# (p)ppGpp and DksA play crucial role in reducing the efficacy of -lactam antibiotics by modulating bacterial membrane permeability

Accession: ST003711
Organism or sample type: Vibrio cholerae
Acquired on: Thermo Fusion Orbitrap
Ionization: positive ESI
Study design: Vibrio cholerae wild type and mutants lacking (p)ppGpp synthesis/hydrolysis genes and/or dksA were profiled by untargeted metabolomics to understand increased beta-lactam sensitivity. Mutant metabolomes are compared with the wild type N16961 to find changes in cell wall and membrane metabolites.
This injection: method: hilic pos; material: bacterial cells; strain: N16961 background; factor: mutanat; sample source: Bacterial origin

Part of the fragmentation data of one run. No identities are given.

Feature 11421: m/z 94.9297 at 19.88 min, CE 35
50.0309 99
65.0259 87
71.9448 99
80.0772 80
83.8842 100

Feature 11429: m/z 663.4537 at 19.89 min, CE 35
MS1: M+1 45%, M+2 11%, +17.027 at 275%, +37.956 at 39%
57.0701 11
74.9563 4
102.9497 4
112.8961 5
176.8759 11
274.8828 4
327.0795 53
383.1417 44
439.2047 58
495.2678 100
527.3992 5
551.3304 46
607.3938 67
663.4568 24

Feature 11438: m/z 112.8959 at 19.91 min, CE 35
55.0294 27
71.9237 31
112.8960 100

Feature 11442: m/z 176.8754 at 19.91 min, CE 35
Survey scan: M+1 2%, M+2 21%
52.2306 10
52.2322 12
55.5520 11
62.3625 10
74.6819 10
85.4609 12
93.5357 12
111.0794 11
116.4132 10
164.1836 12
173.5353 35
176.8758 100

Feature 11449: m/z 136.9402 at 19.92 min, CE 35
81.0703 91
95.0858 100
95.9957 70

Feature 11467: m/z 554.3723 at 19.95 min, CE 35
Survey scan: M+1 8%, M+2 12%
60.0820 35
60.9772 34
65.9688 46
75.0972 41
149.9735 40
149.9824 67
149.9980 56
176.8757 100
297.1468 42
334.8567 41
351.2851 43
369.1915 46
468.9668 48
526.5556 47
554.3745 97

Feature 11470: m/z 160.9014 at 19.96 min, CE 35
51.5604 66
54.7042 50
57.1906 55
57.7203 58
61.8175 52
75.0791 51
87.1392 50
125.7697 53
136.8599 54
160.9017 100

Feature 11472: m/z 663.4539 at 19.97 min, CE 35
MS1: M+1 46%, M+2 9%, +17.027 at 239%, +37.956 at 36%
57.0702 11
88.9490 4
112.8960 4
127.0912 3
146.1121 4
147.9892 4
176.8760 11
222.1350 4
327.0796 49
383.1417 53
423.6875 4
432.9972 4
439.2049 69
458.8811 4
495.2679 100
548.0845 4
551.3304 50
607.3929 69
663.4543 26

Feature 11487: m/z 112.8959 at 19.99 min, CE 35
53.0125 40
54.9204 36
107.9628 38
108.1335 34
112.8962 100

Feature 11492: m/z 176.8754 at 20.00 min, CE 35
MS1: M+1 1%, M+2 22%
64.6864 12
76.4203 14
79.2358 13
92.6042 12
124.5302 14
129.4850 14
176.8759 100

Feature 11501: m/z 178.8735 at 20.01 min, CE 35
72.0454 71
88.0220 91
108.8829 73
146.9572 82
149.9625 75
149.9775 100
149.9931 91
150.0011 98
171.9421 75
178.8744 84

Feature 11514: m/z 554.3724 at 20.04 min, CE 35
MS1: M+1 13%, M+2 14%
60.0260 37
97.0859 37
112.8962 52
114.8934 44
157.9321 40
276.1641 40
426.0854 41
549.0388 49
554.3749 100

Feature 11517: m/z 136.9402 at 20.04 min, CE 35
52.0718 46
57.9824 51
81.0701 100
123.9152 50

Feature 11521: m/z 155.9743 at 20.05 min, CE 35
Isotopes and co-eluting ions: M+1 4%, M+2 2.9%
52.0569 27
72.9375 27
102.0594 27
114.0917 100

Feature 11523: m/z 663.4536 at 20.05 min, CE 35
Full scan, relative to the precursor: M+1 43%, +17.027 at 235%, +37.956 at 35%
57.0702 7
97.0189 5
102.0077 6
105.1241 5
111.8524 6
193.9428 6
195.7843 6
247.0326 6
311.9747 5
325.1783 7
327.0795 51
347.3755 5
383.1427 52
439.2046 72
495.2676 100
551.3320 48
561.9189 11
607.3939 78
663.4562 32

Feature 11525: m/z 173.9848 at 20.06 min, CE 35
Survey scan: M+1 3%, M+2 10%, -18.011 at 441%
56.0228 17
82.0428 19
100.0762 100
145.0216 20
156.9979 17

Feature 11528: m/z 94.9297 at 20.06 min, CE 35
53.9976 100
92.9404 65
94.9300 76

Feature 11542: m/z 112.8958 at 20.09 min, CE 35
61.6390 38
63.1134 43
79.9574 39
89.8384 37
92.4714 35
99.5085 42
112.8962 100

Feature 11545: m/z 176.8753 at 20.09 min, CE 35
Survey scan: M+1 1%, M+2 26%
65.9850 15
69.0287 15
137.1559 15
176.8760 100

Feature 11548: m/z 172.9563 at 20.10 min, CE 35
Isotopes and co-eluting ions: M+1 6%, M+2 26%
50.0359 30
59.9753 38
60.0595 31
90.9034 100
155.0153 31
155.9927 36
163.0547 33

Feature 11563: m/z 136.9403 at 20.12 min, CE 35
53.0134 83
57.9518 74
81.0703 100
122.8832 95

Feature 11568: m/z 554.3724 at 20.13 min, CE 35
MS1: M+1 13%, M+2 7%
86.0867 53
112.8962 88
176.8759 78
180.9631 56
230.2310 55
274.0521 53
554.3744 100

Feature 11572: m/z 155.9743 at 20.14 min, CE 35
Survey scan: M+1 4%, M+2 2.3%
55.1503 19
57.8078 18
66.4410 21
66.5129 19
67.2936 19
69.5079 19
72.7633 22
77.2991 19
83.5606 19
104.1230 20
114.0920 100
139.5969 22

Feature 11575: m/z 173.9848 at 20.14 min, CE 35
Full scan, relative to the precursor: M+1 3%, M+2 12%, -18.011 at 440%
75.8954 23
79.9053 23
100.0759 100
115.0822 26
152.0240 21

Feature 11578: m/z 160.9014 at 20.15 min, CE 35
51.2657 43
81.4306 42
83.3948 42
85.9169 43
90.4967 48
160.9016 100

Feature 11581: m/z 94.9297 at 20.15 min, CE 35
51.6289 46
51.8238 61
53.9660 51
53.9976 100
54.5222 52
75.4314 53
87.4817 58

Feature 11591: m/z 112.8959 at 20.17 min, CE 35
50.1861 32
55.3792 36
70.2581 36
73.7187 37
91.1482 36
104.1464 32
112.8960 100

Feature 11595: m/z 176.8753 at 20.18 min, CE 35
54.9477 11
72.9144 11
84.0052 14
111.0795 12
176.8760 100

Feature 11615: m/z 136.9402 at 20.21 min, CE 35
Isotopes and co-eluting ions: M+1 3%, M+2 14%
71.9280 52
81.0703 100
86.0132 54
95.0856 70
100.0056 58

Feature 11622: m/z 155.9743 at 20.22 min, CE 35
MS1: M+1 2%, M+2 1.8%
66.0764 25
114.0917 100
114.1397 24
126.0533 25

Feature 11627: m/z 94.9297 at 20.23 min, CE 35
53.9977 100
54.0340 71
90.9416 62

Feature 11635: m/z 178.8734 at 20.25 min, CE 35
88.0219 100
89.0024 50
91.0546 69
100.0997 44
105.9972 43
134.9951 50
167.0768 48
178.8738 88

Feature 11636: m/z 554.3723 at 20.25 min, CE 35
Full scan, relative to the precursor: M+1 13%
53.9174 53
80.0837 52
112.8960 100
143.1500 59
174.8577 56
203.2096 69
261.1498 64
386.4198 66
422.1153 58
465.3223 59
470.1303 68

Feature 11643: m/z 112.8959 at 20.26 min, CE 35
60.2260 34
62.7484 30
87.6358 30
92.2746 27
93.7909 32
103.0223 33
107.4499 28
112.8961 100

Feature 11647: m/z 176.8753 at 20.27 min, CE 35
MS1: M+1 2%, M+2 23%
57.9499 13
148.1326 13
161.8429 12
176.8760 100

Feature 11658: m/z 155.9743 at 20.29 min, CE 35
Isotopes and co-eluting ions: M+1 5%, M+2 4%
52.5542 18
55.2751 17
66.2900 22
66.3671 17
78.9924 21
108.2073 20
108.3146 18
109.2819 21
109.5936 18
114.0918 100
125.4684 18
153.4996 23

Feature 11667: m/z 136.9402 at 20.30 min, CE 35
53.9415 62
54.0456 66
63.0626 62
67.0541 68
81.0701 100
124.1524 71

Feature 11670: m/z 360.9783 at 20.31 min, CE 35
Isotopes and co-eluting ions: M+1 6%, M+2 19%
59.9905 17
68.0963 10
88.0220 59
94.9299 31
112.8963 95
116.0533 100
118.0491 9
151.8822 10
157.8333 9
231.9718 17
323.9585 9
360.9792 68

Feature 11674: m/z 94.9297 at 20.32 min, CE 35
53.9978 95
93.1099 46
94.9300 100

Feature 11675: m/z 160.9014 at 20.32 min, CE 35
51.9356 66
69.0932 56
86.8698 63
160.9021 100

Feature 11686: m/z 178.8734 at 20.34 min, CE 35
88.0219 100
91.0545 76
93.9839 46
103.9254 47
116.8809 47
129.9889 47
146.9959 56
178.8737 96

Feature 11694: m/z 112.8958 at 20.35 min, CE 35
66.9544 26
71.9171 28
78.0393 27
112.8960 100

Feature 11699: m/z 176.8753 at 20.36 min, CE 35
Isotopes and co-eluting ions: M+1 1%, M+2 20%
54.8214 15
57.6896 14
58.3341 14
71.6115 14
84.5133 16
113.2277 14
127.9381 13
150.6095 15
162.6007 16
173.8479 13
176.8758 100

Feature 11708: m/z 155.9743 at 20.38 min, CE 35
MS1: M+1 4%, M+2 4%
52.9672 29
60.0561 33
61.8273 28
91.6683 37
108.3764 37
114.0917 100

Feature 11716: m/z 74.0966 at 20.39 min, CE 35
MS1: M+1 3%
55.7053 7
74.0969 100

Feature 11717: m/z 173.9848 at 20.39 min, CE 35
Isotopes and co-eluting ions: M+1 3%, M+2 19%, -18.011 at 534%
54.3897 20
54.8333 17
57.5170 27
74.2611 20
80.5059 20
86.2843 20
100.0762 100
123.9895 18
141.6163 19
157.4307 19

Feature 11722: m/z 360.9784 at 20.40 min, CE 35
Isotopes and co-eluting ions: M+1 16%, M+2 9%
59.9905 20
88.0220 53
94.9299 25
103.0641 10
112.8963 81
116.0534 100
149.9613 12
149.9686 11
149.9761 15
149.9837 15
149.9996 18
150.0072 9
158.0493 9
165.9606 9
167.8015 10
176.8751 13
197.8349 9
217.0669 11
231.9712 14
253.3121 9
257.7825 9
360.9787 59

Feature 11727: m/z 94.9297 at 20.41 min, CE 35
53.9977 100
94.9299 88

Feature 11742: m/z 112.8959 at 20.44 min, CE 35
50.1040 22
65.4550 24
73.3305 24
76.5733 23
77.4320 22
78.7593 23
88.5160 25
94.2764 26
107.8068 28
112.8960 100

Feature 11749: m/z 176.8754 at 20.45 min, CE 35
54.6955 17
61.7783 14
64.6017 16
66.7965 15
87.8319 16
87.8350 14
94.1911 15
112.5748 14
113.5296 15
119.0668 16
129.2484 15
136.0848 17
163.4297 15
173.5351 48
176.8759 100

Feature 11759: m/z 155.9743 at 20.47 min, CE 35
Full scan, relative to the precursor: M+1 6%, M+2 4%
59.8733 22
67.8286 23
71.3648 26
73.1344 23
75.4906 22
114.0917 100
115.0949 28
138.3893 23
150.4866 25
152.3091 23

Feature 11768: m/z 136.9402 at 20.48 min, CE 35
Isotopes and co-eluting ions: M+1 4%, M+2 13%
73.8939 38
81.0701 100
118.8564 39
130.1543 39

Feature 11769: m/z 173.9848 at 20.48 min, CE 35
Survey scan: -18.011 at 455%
65.9983 26
76.0406 27
83.8735 31
100.0760 100
132.0812 30
144.1672 28

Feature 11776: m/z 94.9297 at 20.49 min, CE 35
53.9977 100
55.9105 41
91.8621 37

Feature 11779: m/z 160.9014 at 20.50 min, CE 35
63.0138 63
71.5614 64
75.4768 75
93.3927 61
157.5560 66
159.0232 66
160.9016 100

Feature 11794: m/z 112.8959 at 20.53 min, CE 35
58.2794 27
60.0707 37
67.6705 28
72.3158 28
89.7027 26
108.2245 27
112.8961 100

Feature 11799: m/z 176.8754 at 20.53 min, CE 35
54.0870 15
68.7043 16
83.9844 13
114.6398 15
155.0576 14
176.8760 100

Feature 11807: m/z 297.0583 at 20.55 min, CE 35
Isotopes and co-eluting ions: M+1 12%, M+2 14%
57.9461 10
59.9906 14
83.9009 8
84.9578 8
86.9981 9
88.0220 57
100.1296 9
112.8964 10
116.0533 100
138.8665 9
148.0252 17
149.9951 11
150.0029 17
160.1454 8
203.8797 8
275.1345 9

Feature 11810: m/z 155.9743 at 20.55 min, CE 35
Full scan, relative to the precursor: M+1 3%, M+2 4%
71.9959 20
84.0900 21
91.0044 19
101.0492 19
108.0099 19
114.0918 100
115.0952 22

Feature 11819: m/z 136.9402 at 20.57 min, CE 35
57.9741 42
69.0993 50
81.0701 100
124.1370 42

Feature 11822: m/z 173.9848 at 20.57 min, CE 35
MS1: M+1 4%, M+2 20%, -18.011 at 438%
50.3276 18
52.1598 18
55.5414 15
59.4069 15
62.6069 16
64.0900 16
80.8501 17
100.0762 100
107.7098 15
113.2929 20
132.1880 16
158.7858 16

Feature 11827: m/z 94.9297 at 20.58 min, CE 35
53.9977 100
54.0206 55
64.9469 48
86.9738 60
92.0259 55
94.9299 95

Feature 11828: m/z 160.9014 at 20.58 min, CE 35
54.3417 66
55.6388 61
61.1747 66
71.7179 62
81.8917 72
87.3963 68
101.7957 68
109.5029 62
115.7556 66
121.6640 66
127.8810 78
142.7795 70
160.9022 100
